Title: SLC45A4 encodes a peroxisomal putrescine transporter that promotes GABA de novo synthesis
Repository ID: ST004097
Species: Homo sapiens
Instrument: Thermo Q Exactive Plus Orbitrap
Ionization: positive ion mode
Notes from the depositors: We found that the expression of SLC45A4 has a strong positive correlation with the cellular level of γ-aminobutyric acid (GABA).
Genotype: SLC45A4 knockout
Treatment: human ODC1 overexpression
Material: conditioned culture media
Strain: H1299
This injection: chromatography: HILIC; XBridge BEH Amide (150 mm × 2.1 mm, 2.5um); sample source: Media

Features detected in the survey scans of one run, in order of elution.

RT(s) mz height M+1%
372 104.009 1.3e5 -
372 244.911 1.3e5 -
372 520.968 1.1e5 -
372 351.212 2.4e5 -
372 697.914 2.2e5 -
372 465.208 2.1e5 -
372 672.997 2.0e5 -
372 569.481 2.0e5 -
372 742.966 1.5e5 -
372 912.955 1.3e5 -
372 322.970 1.8e5 -
372 284.994 1.6e5 -
372 82.027 1.9e5 -
372 719.928 1.2e5 -
373 608.967 2.3e5 -
373 130.958 2.5e5 -
373 952.942 2.2e5 -
373 187.046 2.2e5 -
373 768.438 2.1e5 -
373 350.792 2.0e5 -
373 832.900 2.0e5 -
373 750.898 1.8e5 -
373 842.932 1.5e5 -
373 386.077 1.5e5 -
373 580.994 1.2e5 -
373 128.907 1.0e5 -
373 786.986 9.9e4 -
373 107.967 2.4e5 -
373 492.908 1.9e5 -
373 645.936 1.9e5 -
373 333.955 1.5e5 -
373 739.419 1.5e5 -
373 780.419 1.3e5 -
373 943.924 1.3e5 -
373 760.930 1.1e5 -
373 432.717 1.1e5 -
374 222.071 1.7e5 -
374 522.950 1.5e5 -
374 493.014 1.0e5 -
374 74.937 9.1e4 -
374 574.911 2.4e5 -
374 586.891 2.1e5 -
374 614.956 1.8e5 -
374 377.946 1.6e5 -
374 682.973 1.4e5 -
374 526.933 1.3e5 -
374 338.108 1.3e5 -
374 299.009 1.2e5 -
374 604.434 1.1e5 -
374 690.940 1.1e5 -
374 469.936 1.0e5 -
374 366.950 9.4e4 -
374 169.980 1.2e5 -
375 623.955 2.6e5 32
375 656.913 2.6e5 -
375 510.937 2.5e5 -
375 602.949 2.1e5 -
375 739.907 1.8e5 -
375 437.236 1.8e5 -
375 348.896 1.5e5 -
375 351.215 1.5e5 -
375 301.141 1.5e5 -
375 304.074 1.4e5 -
375 337.967 1.3e5 -
375 377.179 8.8e4 -
375 120.987 8.7e4 -
375 147.998 2.5e5 -
375 189.074 1.8e5 -
375 532.952 1.6e5 -
375 233.100 1.5e5 -
375 511.928 1.1e5 -
375 427.992 9.2e4 -
375 604.925 1.7e5 -
375 599.855 1.2e5 -
375 604.922 2.2e5 -
376 564.910 2.3e5 -
376 870.939 2.3e5 -
376 277.090 1.8e5 -
376 810.918 1.8e5 -
376 790.916 1.7e5 -
376 304.008 1.2e5 -
376 792.891 1.0e5 -
376 345.988 1.0e5 -
376 123.003 9.1e4 -
376 145.963 7.1e4 -
376 358.945 2.3e5 -
376 259.115 1.4e5 -
376 284.948 1.3e5 -
376 263.985 1.2e5 -
376 528.959 1.1e5 -
376 874.895 1.1e5 -
376 281.958 1.0e5 -
376 252.953 7.2e4 -
376 626.910 2.3e5 -
376 331.210 1.7e5 -
376 285.142 1.4e5 -
376 459.949 9.6e4 -
376 306.885 8.3e4 -
377 177.038 1.9e5 -
377 708.913 1.8e5 -
377 482.906 1.6e5 -
377 628.888 1.4e5 -
377 237.968 1.3e5 -
377 399.178 1.2e5 -
377 245.136 1.2e5 -
377 484.886 1.1e5 -
377 172.058 1.4e5 -
377 313.235 1.3e5 -
377 422.885 1.2e5 -
377 303.142 8.7e4 -
378 544.907 1.8e5 -
378 356.914 1.6e5 -
378 295.935 1.0e5 -
378 229.068 8.1e4 -
378 419.971 8.0e4 -
378 236.934 7.4e4 -
378 329.168 6.8e4 -
378 177.135 2.1e5 -
378 438.943 2.0e5 -
378 274.936 1.9e5 -
378 262.113 1.1e5 -
378 227.187 7.3e4 -
378 213.110 6.7e4 -
378 82.946 6.7e4 -
378 202.944 5.5e4 -
378 155.964 1.9e5 -
378 438.917 1.7e5 -
378 317.209 1.5e5 -
378 546.886 1.4e5 -
378 228.121 9.4e4 -
378 333.189 9.4e4 -
378 321.981 8.9e4 -
378 360.925 8.9e4 -
378 269.209 7.8e4 -
378 268.915 7.4e4 -
378 566.889 7.1e4 -
378 350.187 5.8e4 -
379 400.904 2.4e5 -
379 462.904 2.2e5 -
379 212.936 1.7e5 -
379 215.978 1.6e5 -
379 197.090 1.4e5 -
379 548.866 1.2e5 -
379 242.100 1.2e5 -
379 243.121 1.2e5 -
379 630.868 1.1e5 -
379 157.084 1.1e5 -
379 570.847 8.0e4 -
379 509.293 6.5e4 -
379 253.924 6.1e4 -
379 276.942 5.6e4 -
379 524.905 2.2e5 -
379 358.919 1.9e5 -
379 302.974 1.8e5 -
379 206.028 1.7e5 -
379 608.886 6.0e4 -
379 205.058 6.0e4 -
379 481.262 5.8e4 -
379 252.929 1.6e5 -
379 289.162 7.4e4 -
379 129.001 6.5e4 -
379 129.052 6.0e4 -
379 185.165 5.1e4 -
380 239.089 2.3e5 -
380 241.116 1.8e5 -
380 402.883 1.4e5 -
380 286.126 1.0e5 -
380 440.922 5.8e4 -
380 241.973 2.5e5 -
380 526.884 1.6e5 -
380 340.882 1.5e5 -
380 104.108 1.5e5 -
380 464.884 1.3e5 -
380 198.951 1.0e5 -
380 377.179 6.6e4 -
380 130.142 1.1e5 -
380 158.165 9.1e4 -
380 269.137 7.5e4 -
380 273.095 5.4e4 -
380 120.056 4.5e4 -
380 160.181 1.2e5 -
380 223.009 7.8e4 -
381 209.261 1.4e5 -
381 147.171 8.0e4 -
381 328.893 4.6e4 -
381 72.082 1.1e5 -
381 118.150 1.1e5 -
381 133.152 8.4e4 -
381 217.973 6.6e4 -
381 257.136 5.4e4 -
381 149.176 4.5e4 -
382 144.928 1.7e5 -
382 333.152 1.1e5 -
382 239.947 9.9e4 -
382 134.170 8.6e4 -
382 186.916 7.3e4 -
382 248.170 5.7e4 -
382 263.997 5.2e4 -
382 319.137 1.2e5 -
382 486.865 9.8e4 -
